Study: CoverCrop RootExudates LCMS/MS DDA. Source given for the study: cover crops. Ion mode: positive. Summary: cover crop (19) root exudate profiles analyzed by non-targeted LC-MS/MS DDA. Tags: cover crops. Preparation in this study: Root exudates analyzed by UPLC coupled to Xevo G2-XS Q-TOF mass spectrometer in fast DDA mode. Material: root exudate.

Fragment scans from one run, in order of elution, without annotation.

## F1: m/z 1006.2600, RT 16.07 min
mz | RelativeIntensity
--- | ---
244.0615 | 0.13
335.8395 | 0.11
356.2978 | 0.20
437.1834 | 0.13
542.2394 | 0.10
688.2457 | 0.18
736.5201 | 0.18
820.4274 | 0.14
839.6188 | 1.00

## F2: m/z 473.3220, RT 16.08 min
mz | RelativeIntensity
--- | ---
175.0301 | 0.41
189.9887 | 0.30
217.0835 | 0.39
230.0479 | 0.81
283.1114 | 0.30
349.2270 | 0.64
427.2901 | 0.38
446.2325 | 0.30
446.2466 | 0.34
446.2680 | 1.00

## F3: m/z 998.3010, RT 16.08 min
mz | RelativeIntensity
--- | ---
355.0674 | 0.35
371.0996 | 1.00
372.0990 | 0.19
429.0844 | 0.39
430.0901 | 0.12
445.1136 | 0.27
445.1265 | 0.29
446.1078 | 0.10
503.1106 | 0.29
998.3103 | 0.14

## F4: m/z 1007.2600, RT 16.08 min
mz | RelativeIntensity
--- | ---
226.0153 | 0.64
376.1047 | 0.91
450.1114 | 0.67
568.3999 | 0.61
644.0731 | 1.00
752.2049 | 0.94
760.7903 | 0.79
783.2822 | 0.91
979.7008 | 0.64
991.4280 | 0.61

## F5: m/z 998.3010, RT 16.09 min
mz | RelativeIntensity
--- | ---
281.0511 | 0.15
355.0695 | 0.41
355.0826 | 0.12
371.1005 | 1.00
372.1032 | 0.16
429.0881 | 0.40
445.1126 | 0.27
445.1387 | 0.31
503.1005 | 0.14
998.2993 | 0.12

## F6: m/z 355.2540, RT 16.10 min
mz | RelativeIntensity
--- | ---
122.0701 | 1.00
189.0573 | 0.52
216.0419 | 0.35
221.0932 | 0.35
222.1199 | 0.46
232.1704 | 0.35
255.0587 | 0.35
277.1462 | 0.37
291.0379 | 0.48
295.1479 | 0.42

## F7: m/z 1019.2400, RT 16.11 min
mz | RelativeIntensity
--- | ---
260.0696 | 0.84
322.9622 | 0.34
324.3672 | 0.32
662.4526 | 0.32
738.9061 | 0.32
768.7524 | 0.38
827.3251 | 1.00
960.9402 | 0.32
978.1550 | 0.43

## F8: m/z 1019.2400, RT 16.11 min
mz | RelativeIntensity
--- | ---
464.8968 | 0.04
484.9950 | 0.05
568.1174 | 0.06
745.2328 | 0.04
758.2377 | 0.05
784.5495 | 0.08
784.8729 | 0.04
798.0936 | 0.04
871.3259 | 0.10
1019.2285 | 1.00

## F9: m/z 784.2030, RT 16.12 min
mz | RelativeIntensity
--- | ---
245.1138 | 0.11
412.9506 | 0.05
435.9437 | 0.06
585.6987 | 0.07
696.7421 | 0.05
739.1249 | 0.05
784.2032 | 1.00

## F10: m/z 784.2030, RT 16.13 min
mz | RelativeIntensity
--- | ---
249.0648 | 0.04
365.0610 | 0.04
424.3130 | 0.04
428.4129 | 0.03
523.0018 | 0.03
697.7199 | 0.04
701.1418 | 0.06
768.7556 | 0.05
778.4876 | 0.17
784.1993 | 1.00

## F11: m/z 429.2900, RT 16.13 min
mz | RelativeIntensity
--- | ---
201.1231 | 0.70
207.0869 | 0.67
238.0504 | 1.00
295.0161 | 0.74
409.2169 | 0.81

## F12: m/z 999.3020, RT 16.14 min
mz | RelativeIntensity
--- | ---
355.0626 | 0.19
355.0754 | 0.38
371.1011 | 1.00
372.1049 | 0.65
429.0918 | 0.44
430.0971 | 0.32
445.1073 | 0.30
445.1358 | 0.32
446.1328 | 0.42
503.1071 | 0.22

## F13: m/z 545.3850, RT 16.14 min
mz | RelativeIntensity
--- | ---
217.1992 | 0.90
281.9261 | 0.86
297.0262 | 0.95
317.2063 | 0.95
347.1884 | 0.86
500.3444 | 1.00

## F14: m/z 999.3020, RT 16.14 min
mz | RelativeIntensity
--- | ---
281.0587 | 0.11
355.0762 | 0.15
371.1033 | 1.00
372.1067 | 0.32
429.0975 | 0.19
430.0845 | 0.13
445.1223 | 0.36
446.1139 | 0.16
446.1341 | 0.11
503.1062 | 0.13

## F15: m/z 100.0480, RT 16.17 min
mz | RelativeIntensity
--- | ---
58.0281 | 0.83
69.0335 | 0.38
80.0501 | 0.40
82.0658 | 0.35
83.0760 | 1.00
84.0523 | 0.44
98.0556 | 0.35
98.0607 | 0.54

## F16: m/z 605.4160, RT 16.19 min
mz | RelativeIntensity
--- | ---
141.1685 | 0.06
258.9575 | 0.05
283.0535 | 0.05
437.2239 | 0.07
470.9281 | 0.05
495.2695 | 0.17
570.4998 | 0.06
592.0516 | 0.05
605.4179 | 1.00

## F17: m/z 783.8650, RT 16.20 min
mz | RelativeIntensity
--- | ---
97.1021 | 0.08
115.0755 | 0.05
195.0064 | 0.04
269.9954 | 0.05
600.5901 | 0.05
671.5090 | 0.04
783.8594 | 1.00

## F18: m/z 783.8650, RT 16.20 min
mz | RelativeIntensity
--- | ---
273.1382 | 0.05
318.2160 | 0.04
336.9678 | 0.04
564.4753 | 0.04
585.3850 | 0.04
614.9536 | 0.04
616.5062 | 0.04
708.4469 | 0.04
783.8738 | 1.00

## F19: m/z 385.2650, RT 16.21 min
mz | RelativeIntensity
--- | ---
194.1347 | 0.57
195.1055 | 0.43
204.9528 | 0.49
219.0297 | 1.00
223.0955 | 0.37
281.1827 | 0.78
301.1891 | 0.41
339.2596 | 0.94
381.8587 | 0.37

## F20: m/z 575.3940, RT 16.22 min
mz | RelativeIntensity
--- | ---
177.0866 | 0.73
195.1188 | 0.61
235.0417 | 1.00
239.0217 | 0.58
273.0452 | 0.61
287.1605 | 0.61
319.2209 | 0.61
518.3985 | 0.58
557.1664 | 0.94

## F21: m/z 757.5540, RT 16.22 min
mz | RelativeIntensity
--- | ---
281.0605 | 0.27
342.0094 | 0.26
429.0348 | 0.27
467.0194 | 0.54
519.9565 | 1.00
555.9792 | 0.27
562.4409 | 0.35
675.9796 | 0.38
738.9475 | 0.42
753.2820 | 0.31

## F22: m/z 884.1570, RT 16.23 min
mz | RelativeIntensity
--- | ---
298.9705 | 0.06
588.4972 | 0.23
670.4858 | 0.09
688.7016 | 0.11
758.9753 | 0.06
759.0977 | 0.07
848.2217 | 0.06
855.6229 | 0.23
867.6733 | 0.07
884.1616 | 1.00

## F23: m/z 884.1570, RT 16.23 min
mz | RelativeIntensity
--- | ---
265.1348 | 0.05
456.0710 | 0.05
466.0006 | 0.20
521.8612 | 0.05
526.0336 | 0.05
537.5006 | 0.05
548.2056 | 0.06
652.9803 | 0.07
751.4597 | 0.06
884.1577 | 1.00

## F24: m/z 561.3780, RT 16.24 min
mz | RelativeIntensity
--- | ---
100.1171 | 0.56
250.9126 | 0.76
262.1517 | 0.44
275.0767 | 0.64
416.9713 | 0.76
422.3808 | 1.00
439.8181 | 0.53
520.3804 | 0.53

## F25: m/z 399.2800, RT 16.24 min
mz | RelativeIntensity
--- | ---
120.0848 | 1.00
125.0313 | 0.47
151.0958 | 0.51
166.1351 | 0.53
230.1254 | 0.72
231.1002 | 0.60
237.9794 | 0.51
287.1549 | 0.67
338.2058 | 0.63
353.2133 | 0.51

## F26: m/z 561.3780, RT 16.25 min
mz | RelativeIntensity
--- | ---
126.9744 | 1.00
189.0522 | 0.51
221.9931 | 0.60
237.0369 | 0.49
285.1212 | 0.43
437.8915 | 0.47
502.3874 | 0.45

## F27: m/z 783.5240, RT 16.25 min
mz | RelativeIntensity
--- | ---
368.1871 | 0.09
372.2058 | 0.09
416.1609 | 0.10
479.2719 | 0.07
532.0533 | 0.07
555.8600 | 0.09
671.1195 | 0.10
761.8895 | 0.12
772.1128 | 0.07
783.5274 | 1.00

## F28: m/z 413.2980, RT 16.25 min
mz | RelativeIntensity
--- | ---
190.0575 | 0.52
208.0675 | 0.29
263.1879 | 0.26
413.2953 | 1.00

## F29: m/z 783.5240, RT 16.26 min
mz | RelativeIntensity
--- | ---
401.1256 | 0.47
493.0910 | 0.25
496.4291 | 0.35
600.0399 | 0.28
617.4644 | 0.26
627.0985 | 0.25
629.4199 | 0.32
692.4765 | 1.00
701.6454 | 0.27
730.2780 | 0.29

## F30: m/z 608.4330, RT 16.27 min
mz | RelativeIntensity
--- | ---
211.0332 | 0.28
226.9492 | 0.32
336.9539 | 0.29
337.0285 | 1.00
339.1651 | 0.51
386.9778 | 0.31
439.2047 | 0.31
456.0879 | 0.34
495.1727 | 0.35
562.3687 | 0.46
